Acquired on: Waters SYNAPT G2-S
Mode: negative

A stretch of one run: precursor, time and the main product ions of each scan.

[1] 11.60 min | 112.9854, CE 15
55.9206 60
57.0492 40
75.9553 58
83.0275 72
84.0866 57
89.8886 100
94.8575 43
97.0762 64
99.9264 28
104.1247 58

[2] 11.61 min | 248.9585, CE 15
125.0253 100
178.0541 69
187.8528 69
205.9573 43
210.0774 78

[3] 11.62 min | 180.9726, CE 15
92.9577 37
113.0237 100
116.9137 74
155.0348 51

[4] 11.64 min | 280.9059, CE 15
154.9436 47
170.9377 49
171.0703 100
223.1098 32

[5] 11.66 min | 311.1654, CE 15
79.9558 2
119.0500 13
170.0025 4
183.0110 96
184.0109 2
184.0174 3
185.0058 7
197.0263 3
247.2046 2
311.1653 100

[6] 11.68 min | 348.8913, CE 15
96.9201 28
100.9301 38
101.9332 30
118.9007 100
127.1536 70
201.0724 54
246.8529 48
249.9889 52
268.0096 32
289.9815 30
307.1717 44

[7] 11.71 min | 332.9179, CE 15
113.9847 35
128.9570 26
140.8774 100
164.7983 62
167.0308 66
231.0777 29
232.9784 44
238.0224 39
266.9568 36
277.1216 56
277.2829 24
279.1069 19
286.9720 21
289.7419 32
291.0767 20
297.0041 38
327.8535 36

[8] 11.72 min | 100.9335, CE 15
99.9263 100
100.9336 100

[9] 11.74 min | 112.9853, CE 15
50.0091 33
56.9006 100
58.9718 98
63.0537 82
71.9563 40
77.0500 32
97.1042 44

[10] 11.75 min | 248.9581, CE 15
187.1132 100
191.0360 93
194.0422 35
234.1087 70

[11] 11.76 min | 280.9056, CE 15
90.9643 55
100.9239 100
157.0521 74
219.9927 52

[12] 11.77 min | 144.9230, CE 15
84.9319 100

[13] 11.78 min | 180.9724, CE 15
99.1680 73
119.0484 100

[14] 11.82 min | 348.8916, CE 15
96.9605 37
112.9894 54
116.0278 31
128.9619 44
190.2423 37
205.1008 53
241.8581 58
257.9928 100
301.9143 27
307.2864 51

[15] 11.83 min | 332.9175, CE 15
100.9345 100
115.8910 63
116.9268 81
148.0038 59
253.1162 63

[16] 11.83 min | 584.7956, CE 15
54.9585 7
100.9328 5
112.9848 100
113.9892 14
138.9984 5
156.8936 8
180.9683 12
180.9732 9
184.0312 4
225.2223 7
236.9080 9
248.9577 17
264.9325 11
312.1834 5
315.7682 5
339.1586 7
456.2166 5
539.8715 7

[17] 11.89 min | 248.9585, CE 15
102.1307 30
119.0518 72
125.1507 86
156.0868 100
191.9498 58
207.1407 40
219.0845 38
221.0523 86

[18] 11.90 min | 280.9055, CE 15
90.7461 68
140.9626 88
142.3461 75
205.0600 100
213.0854 64

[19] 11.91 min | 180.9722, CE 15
91.3804 40
111.5587 22
112.9987 22
119.0522 100

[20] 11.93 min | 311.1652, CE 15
119.0503 10
170.0025 4
183.0118 100
184.0139 14
185.0050 3
185.0184 3
197.0268 3
205.1603 3
257.0492 2
311.1663 84

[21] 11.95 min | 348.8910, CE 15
99.9261 13
106.9262 13
108.9910 13
112.9857 100
116.9280 25
155.0840 16
178.9902 19
199.8518 14
267.0960 23

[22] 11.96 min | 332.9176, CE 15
100.9341 22
112.9857 100
113.9923 19
136.9880 20
168.0455 18
254.9996 22
265.0508 41

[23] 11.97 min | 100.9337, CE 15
88.2116 100

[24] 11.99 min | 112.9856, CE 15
79.0070 29
88.0661 83
90.1149 32
93.0285 46
104.8598 54
109.9781 100

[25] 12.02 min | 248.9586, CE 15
77.8810 90
112.9833 100
117.0541 57
177.9661 63
180.0438 67
192.1113 77
235.1145 57

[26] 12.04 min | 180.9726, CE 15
77.9448 100
91.9586 80
104.1215 83
140.0729 60
166.9176 54

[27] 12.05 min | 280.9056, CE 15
101.0238 78
167.0282 69
191.1101 96
194.0543 100
200.0587 65
207.0991 65
223.2065 65
236.0594 91
236.9348 83

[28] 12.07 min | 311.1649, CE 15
100.9326 2
119.0497 11
120.0527 4
172.7872 2
182.1407 2
183.0113 100
184.0135 10
185.0055 5
311.1649 92

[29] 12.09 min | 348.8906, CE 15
76.1011 49
80.0319 25
96.9592 100
100.9304 90
162.0426 71
183.0044 37
187.0155 25
193.8535 36
198.8742 34
214.0589 100
221.0221 25
231.0184 41
256.9473 58
261.0883 69
293.1736 27
304.1271 34

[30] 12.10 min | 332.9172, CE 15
53.9272 28
112.9853 100
205.1563 28
210.0121 26
216.0196 28
238.9933 98
263.1018 77
276.0806 49
296.0067 43

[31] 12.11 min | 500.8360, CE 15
100.9337 6
104.9306 7
112.9856 100
113.9909 14
119.9279 7
144.9220 12
148.0064 9
153.9642 10
176.2157 12
179.0332 7
180.9724 11
213.0352 17
218.9132 6
264.9333 6
307.6777 17
351.2162 7
361.2123 6

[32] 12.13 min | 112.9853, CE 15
56.0448 100
62.9577 59
70.0470 97
73.8954 47
80.8947 53
92.9386 66

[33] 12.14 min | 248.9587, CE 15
66.9233 100
97.8996 63
97.9839 27
149.0052 25
180.0544 59
206.9542 69
211.0718 49
225.7876 25

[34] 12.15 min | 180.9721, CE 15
81.9470 68
90.6011 100
95.4215 64
99.9263 77
112.4169 82
113.5268 68
123.0040 73

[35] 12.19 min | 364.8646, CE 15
100.9327 41
117.0130 89
145.9139 44
149.0933 67
161.9075 44
177.0058 92
193.0986 53
196.0693 50
205.1547 53
209.1051 100
247.9305 67
291.1312 78

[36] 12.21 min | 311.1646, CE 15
119.0498 22
119.0586 3
158.0671 2
170.0054 3
179.0956 2
183.0110 100
184.0110 3
184.0151 7
185.0094 4
197.0257 2
205.1594 3
221.2663 2
254.1722 3
281.8275 2
311.1644 94

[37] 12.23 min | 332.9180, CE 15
96.9695 44
109.9366 100
189.1279 53
206.9878 44
249.1125 50
257.0635 97
274.0587 47
306.0993 50

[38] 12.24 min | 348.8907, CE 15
99.9278 47
112.9819 84
146.0690 66
185.0077 78
207.1686 100

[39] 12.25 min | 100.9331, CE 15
50.9439 100
56.8367 85
63.1016 67
83.9306 70
100.9304 81

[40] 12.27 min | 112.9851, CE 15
60.9511 49
60.9919 50
73.9070 100
82.0027 87
83.0458 93
109.9665 73

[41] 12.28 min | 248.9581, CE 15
53.9968 100
74.1094 85
112.9853 76
167.0280 76
185.1323 66

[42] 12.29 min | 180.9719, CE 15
119.0482 94
147.9308 100

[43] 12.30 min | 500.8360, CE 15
89.0264 18
100.9327 19
112.9852 100
113.8594 8
128.0400 11
180.9739 8
199.0958 8
202.8912 6
248.9549 12
265.0886 8
285.9380 8
334.0023 13
349.1989 7
366.1841 12
374.1426 7
418.8695 12
420.1021 19
436.2353 10

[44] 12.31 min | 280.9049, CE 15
112.9873 100
115.0367 80
132.0573 88
153.0871 80
224.0475 60
238.8348 84
254.0864 68

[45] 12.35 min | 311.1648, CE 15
54.8969 2
119.0492 18
136.1753 3
157.0007 2
169.9709 2
170.0050 4
183.0106 100
184.0084 2
184.0163 12
185.0073 3
185.0172 4
186.0257 2
205.1604 6
229.8043 3
253.0889 3
260.7322 3
281.8087 4
311.1641 97

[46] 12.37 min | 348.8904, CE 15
111.9490 100
112.9854 38
117.0550 53
145.0283 68
189.9796 66
267.1348 72
346.0618 38

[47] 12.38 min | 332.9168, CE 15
116.9277 50
119.2346 100
199.1592 36
236.0938 41

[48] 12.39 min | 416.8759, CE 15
95.1332 26
112.9867 100
113.9879 30
211.9960 28
243.1638 54
251.0518 33
271.2455 46
289.1221 26
333.8011 36
351.2174 34
371.2261 49
374.2386 26
392.9889 28

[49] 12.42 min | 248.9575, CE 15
144.0173 100
145.0972 64
162.9591 50
205.1369 54

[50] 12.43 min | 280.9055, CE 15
81.8918 93
157.0274 62
187.1077 50
187.9475 100
200.0831 47

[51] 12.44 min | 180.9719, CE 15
61.1075 93
119.4024 100

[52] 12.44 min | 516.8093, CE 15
100.9325 85
112.0153 38
112.9858 100
129.8795 35
133.0484 31
144.9223 26
164.0360 23
168.9468 23
180.9724 28
181.2078 22
193.0230 42
196.9440 54
217.8786 23
245.7738 29
264.9352 23
325.9882 34
329.0475 25
341.8998 37

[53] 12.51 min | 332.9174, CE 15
98.9382 24
99.9270 46
177.0315 42
177.2087 48
183.0028 21
214.0553 21
223.9923 23
243.9451 100
272.1284 44
310.8652 28

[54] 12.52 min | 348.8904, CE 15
96.9598 32
112.9834 100
114.9468 27
121.0533 38
121.9281 30
128.9571 86
183.9920 35
185.0554 27
199.0203 31
222.9850 33
225.8308 40
237.0786 58
320.0900 51

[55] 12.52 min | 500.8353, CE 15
89.0245 16
97.0115 22
100.9327 27
112.9863 100
178.0496 14
197.9509 20
201.1460 13
208.8238 18
248.9608 16
249.1127 16
265.1389 19
299.0267 15
302.9661 35
350.7692 30
412.6619 22
416.3180 21
418.8650 20
485.1346 20

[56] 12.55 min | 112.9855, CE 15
54.9174 33
63.0287 92
76.0266 100
82.0215 50
84.1039 77
86.8952 62
88.0641 44
92.9875 33
99.9260 27
100.8800 38
104.9269 50

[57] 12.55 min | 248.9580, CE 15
101.9254 100
130.9470 36
147.1184 33
182.2145 36
193.0487 38

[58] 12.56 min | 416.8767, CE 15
94.9013 10
104.9289 10
106.9339 13
111.0213 11
112.9858 100
113.0688 10
116.0360 20
116.9267 13
162.0234 13
196.0220 17
233.0412 11
252.9905 13
257.0341 19
322.3626 26
346.2770 23
361.2189 16
374.2359 21
374.2431 20

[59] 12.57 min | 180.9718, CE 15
83.0235 54
101.4186 100
175.3938 80

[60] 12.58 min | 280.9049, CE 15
112.9856 100
158.0477 35
165.0886 48
226.0957 76

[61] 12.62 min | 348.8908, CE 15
112.9857 100
131.0496 8
152.0729 12
174.8567 9
183.0034 10
254.1040 7
267.9226 8

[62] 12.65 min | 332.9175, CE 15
91.0719 68
94.9178 71
143.0251 100
205.1598 68
210.7956 45
272.0888 63
291.1033 76
314.9981 53

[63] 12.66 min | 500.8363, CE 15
106.9856 15
112.9846 100
113.9889 17
126.0294 13
136.8957 8
163.0388 14
180.9715 13
189.1930 7
197.0531 12
206.9686 9
248.9538 12
249.1092 9
293.7635 11
325.1408 19
327.9518 10
375.8156 7
388.2133 14
435.2178 12

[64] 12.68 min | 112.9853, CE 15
67.0105 40
73.9815 73
84.9452 73
88.0851 80
90.9415 100
96.0129 67
102.8994 67

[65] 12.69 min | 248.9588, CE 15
72.5050 48
101.3855 38
131.8559 58
155.0202 45
161.0400 100

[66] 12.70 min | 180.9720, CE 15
105.9595 56
120.0515 100
138.0177 54
162.0648 66

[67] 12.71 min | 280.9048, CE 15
109.9297 39
121.0316 66
137.0338 70
151.0346 43
161.0556 34
180.9800 100
216.0086 38
227.0751 82
233.9948 52

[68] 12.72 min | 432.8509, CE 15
112.0423 11
112.9858 100
136.9101 9
141.1565 12
144.9250 7
146.9033 7
176.9762 25
180.9687 10
203.0213 17
216.9693 7
267.0029 8
328.0663 12
368.9630 11
389.1612 9
391.1996 10
416.7076 11

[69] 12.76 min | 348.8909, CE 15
112.9831 100
127.0769 26
136.0970 43
182.0491 35
223.0601 31
259.8329 19
262.9569 17
267.9622 24

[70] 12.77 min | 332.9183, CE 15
59.0039 25
112.9871 100
120.0178 36
134.0345 15
148.0508 26
156.1091 31
166.8221 20
243.1420 38
243.9425 26
251.1260 20
257.0593 25
265.0461 21
272.0837 20
289.0332 25
325.2792 22

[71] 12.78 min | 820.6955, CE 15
93.1279 11
112.9844 100
180.9717 25
196.9449 9
248.9572 27
264.9341 43
266.9355 9
316.8946 12
316.9421 15
332.9186 29
348.8943 23
349.8897 18
400.9026 10
416.8757 16
500.8341 12
658.7263 12
798.2418 9
808.6062 10

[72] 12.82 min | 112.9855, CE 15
52.9628 23
53.9874 35
53.9969 34
65.0416 28
87.0227 100
88.9599 62
110.8969 51

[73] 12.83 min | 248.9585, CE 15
83.0673 100
113.8633 53
143.0173 22
194.0634 22
198.0289 19
203.9497 40
204.9753 42
207.1325 38
235.1199 46
236.0955 26

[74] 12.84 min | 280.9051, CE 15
123.0322 47
125.9673 47
176.9454 62
181.9934 91
182.9999 72
212.0684 56
238.0071 100
252.9862 50
